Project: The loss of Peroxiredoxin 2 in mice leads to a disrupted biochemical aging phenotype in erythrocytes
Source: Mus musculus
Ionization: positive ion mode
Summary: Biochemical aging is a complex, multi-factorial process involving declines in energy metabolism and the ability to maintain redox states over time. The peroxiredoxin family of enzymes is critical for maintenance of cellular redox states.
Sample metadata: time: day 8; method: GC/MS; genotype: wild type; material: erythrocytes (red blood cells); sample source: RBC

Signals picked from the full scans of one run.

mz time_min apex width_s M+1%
204.5 5.56 1.2e5 1 -
251.9 5.56 1.2e5 1 -
193.1 5.56 1.2e5 1 23
149.0 5.56 1.1e5 2 -
216.2 5.56 1.0e5 1 -
103.0 5.56 6.8e4 1 -
174.3 5.56 6.4e4 1 -
151.2 5.56 6.4e4 2 16
71.2 5.56 6.1e4 1 -
54.9 5.56 5.8e4 2 -
188.1 5.57 2.6e5 2 -
224.2 5.57 2.3e5 1 -
148.1 5.57 1.7e5 1 -
59.1 5.57 1.1e5 2 -
253.3 5.57 6.4e4 1 28
168.1 5.57 6.4e4 2 -
76.4 5.57 2.7e5 2 -
172.1 5.57 6.9e4 1 -
71.9 5.59 8.8e4 2 -
100.1 5.60 8.6e4 1 -
206.2 5.60 7.8e4 1 -
198.1 5.62 1.5e5 2 -
120.0 5.62 8.6e4 2 -
265.0 5.62 5.9e4 2 -
144.9 5.63 9.0e4 2 -
100.1 5.63 2.6e5 1 -
133.1 5.63 2.3e5 1 -
131.0 5.63 2.1e5 1 -
243.1 5.63 1.9e5 1 -
146.2 5.63 1.5e5 2 -
76.0 5.63 1.4e5 4 -
158.2 5.63 1.2e5 1 -
266.2 5.63 1.1e5 2 -
132.1 5.63 1.1e5 1 -
115.1 5.63 1.0e5 1 -
57.5 5.63 9.4e4 2 -
71.2 5.63 9.2e4 2 -
66.1 5.63 9.1e4 1 -
168.2 5.63 9.0e4 1 -
58.5 5.63 7.5e4 3 -
180.3 5.63 6.1e4 1 -
55.2 5.63 5.9e4 2 -
149.1 5.64 1.7e5 1 -
177.2 5.64 1.7e5 2 -
59.1 5.64 1.3e5 1 -
221.2 5.64 1.3e5 2 -
145.7 5.64 1.2e5 2 -
242.1 5.64 1.1e5 1 -
178.2 5.64 1.1e5 1 11
131.3 5.64 1.1e5 2 -
150.2 5.64 9.8e4 2 -
157.9 5.64 9.1e4 1 -
102.0 5.64 8.0e4 1 -
58.1 5.64 7.7e4 2 -
267.2 5.64 6.9e4 1 -
134.0 5.64 6.3e4 1 -
135.1 5.64 6.1e4 2 -
244.1 5.64 6.0e4 2 -
281.1 5.64 2.7e5 2 28
70.1 5.64 8.5e4 1 -
170.1 5.64 7.1e4 2 -
116.9 5.64 6.1e4 2 -
66.2 5.66 5.9e4 2 -
146.1 5.67 8.5e4 4 -
96.1 5.67 1.3e5 2 -
190.7 5.67 7.1e4 2 -
70.1 5.69 1.1e5 2 -
392.1 5.69 5.9e4 2 -
56.1 5.70 1.1e5 2 -
283.2 5.70 6.5e4 1 28
99.2 5.70 7.6e4 1 -
282.2 5.71 9.5e4 1 -
86.0 5.71 7.1e4 2 -
145.5 5.73 6.0e4 2 -
78.0 5.73 8.1e4 2 -
68.8 5.74 1.0e5 1 -
202.3 5.74 1.2e5 1 -
129.6 5.74 9.9e4 2 -
205.9 5.74 7.0e4 2 -
57.1 5.74 6.2e4 2 -
130.2 5.75 2.0e5 1 -
191.1 5.75 1.1e5 3 -
95.9 5.75 8.5e4 2 -
174.1 5.75 8.4e4 1 -
282.2 5.75 6.2e4 1 -
206.2 5.75 8.5e4 3 -
146.5 5.76 2.1e5 2 -
187.5 5.76 7.1e4 1 -
120.2 5.77 5.9e4 1 -
170.1 5.78 6.0e4 1 -
281.2 5.79 1.4e5 8 -
255.2 5.79 1.1e5 1 22
210.2 5.79 7.1e4 2 -
96.0 5.79 1.0e5 2 -
103.1 5.79 9.4e4 1 -
59.1 5.81 7.2e4 4 -
131.0 5.81 6.2e4 6 -
146.1 5.82 9.0e4 2 -
253.3 5.82 7.9e4 1 -
173.3 5.82 1.0e5 2 -
71.5 5.82 6.4e4 4 -
191.2 5.84 1.9e5 2 -
76.1 5.84 1.3e5 4 -
193.1 5.84 7.4e4 2 -
190.9 5.84 1.5e5 1 -
189.0 5.85 7.4e4 1 -
120.1 5.87 6.7e4 2 -
133.3 5.88 5.9e4 2 -
77.1 5.91 1.6e5 1 -
66.1 5.91 6.8e4 2 -
96.0 5.91 7.5e4 1 -
132.9 5.92 7.5e4 3 -
120.1 5.92 5.9e4 4 -
208.0 5.92 1.4e5 2 -
189.2 5.92 6.3e4 1 -
149.1 5.93 7.7e4 3 -
205.6 5.93 6.0e4 4 -
96.2 5.94 7.1e4 1 -
69.3 5.94 8.1e4 2 -
79.2 5.94 6.0e4 2 -
146.5 5.95 1.6e5 2 -
188.2 5.95 1.3e5 1 -
119.5 5.98 6.5e4 2 -
206.7 5.99 2.1e5 2 -
173.1 5.99 9.0e4 2 -
58.1 5.99 6.1e4 1 -
146.1 5.99 1.8e5 1 -
72.2 5.99 1.7e5 5 -
188.2 5.99 1.5e5 2 -
170.3 5.99 8.6e4 2 -
98.9 5.99 8.3e4 1 -
74.1 6.00 2.3e5 2 -
131.0 6.00 1.1e5 3 -
65.6 6.00 8.9e4 2 -
100.0 6.00 8.6e4 2 -
79.1 6.00 5.9e4 2 -
204.2 6.00 5.8e4 1 -
130.1 6.00 1.6e5 2 -
66.2 6.00 1.3e5 2 -
59.1 6.00 1.0e5 2 -
78.1 6.00 8.3e4 1 -
172.0 6.00 7.4e4 1 -
57.0 6.00 6.0e4 1 -
86.1 6.00 5.8e4 3 -
146.4 6.01 1.4e5 2 -
132.3 6.01 7.7e4 3 -
96.1 6.01 7.1e4 3 -
56.1 6.01 6.2e4 2 -
281.2 6.02 7.8e4 4 -
193.1 6.03 7.7e4 2 -
192.2 6.03 2.5e5 1 -
190.7 6.04 1.2e5 1 -
163.2 6.04 8.9e4 1 -
179.1 6.04 8.8e4 1 -
70.2 6.04 7.3e4 2 -
105.0 6.04 6.0e4 1 -
191.2 6.04 1.3e5 4 -
177.1 6.04 7.4e4 2 -
162.9 6.04 6.1e4 2 -
206.3 6.04 1.2e5 2 -
66.1 6.06 5.9e4 3 -
281.0 6.08 1.2e5 1 -
190.4 6.09 6.8e4 1 -
191.1 6.09 2.3e5 1 -
204.6 6.10 5.9e4 2 -
146.8 6.11 2.6e5 3 -
101.2 6.14 6.0e4 1 -
143.1 6.14 1.1e5 2 -
70.2 6.14 7.3e4 2 -
77.5 6.16 8.5e4 2 -
68.5 6.16 6.1e4 2 -
84.4 6.18 1.3e5 3 -
96.4 6.18 1.1e5 2 -
114.0 6.18 2.3e5 1 -
279.9 6.18 2.2e5 2 -
175.1 6.18 1.8e5 2 -
290.3 6.18 1.3e5 2 -
277.9 6.18 1.1e5 1 -
308.4 6.18 1.0e5 1 -
307.6 6.18 9.3e4 1 -
174.1 6.18 7.9e4 2 -
113.0 6.19 2.3e5 1 -
69.0 6.19 2.2e5 1 -
129.1 6.19 2.1e5 1 -
280.4 6.19 1.9e5 3 -
56.1 6.19 1.9e5 1 -
254.1 6.19 1.9e5 1 -
309.1 6.19 1.8e5 1 -
220.2 6.19 1.8e5 2 -
66.0 6.19 1.7e5 1 -
187.3 6.19 1.6e5 2 -
318.0 6.19 1.4e5 1 -
288.9 6.19 1.3e5 2 -
143.1 6.19 1.2e5 2 -
86.1 6.19 1.1e5 2 -
201.9 6.19 9.9e4 1 -
112.0 6.19 9.5e4 1 -
125.7 6.19 9.4e4 1 -
84.0 6.19 9.3e4 1 -
306.3 6.19 8.6e4 2 -
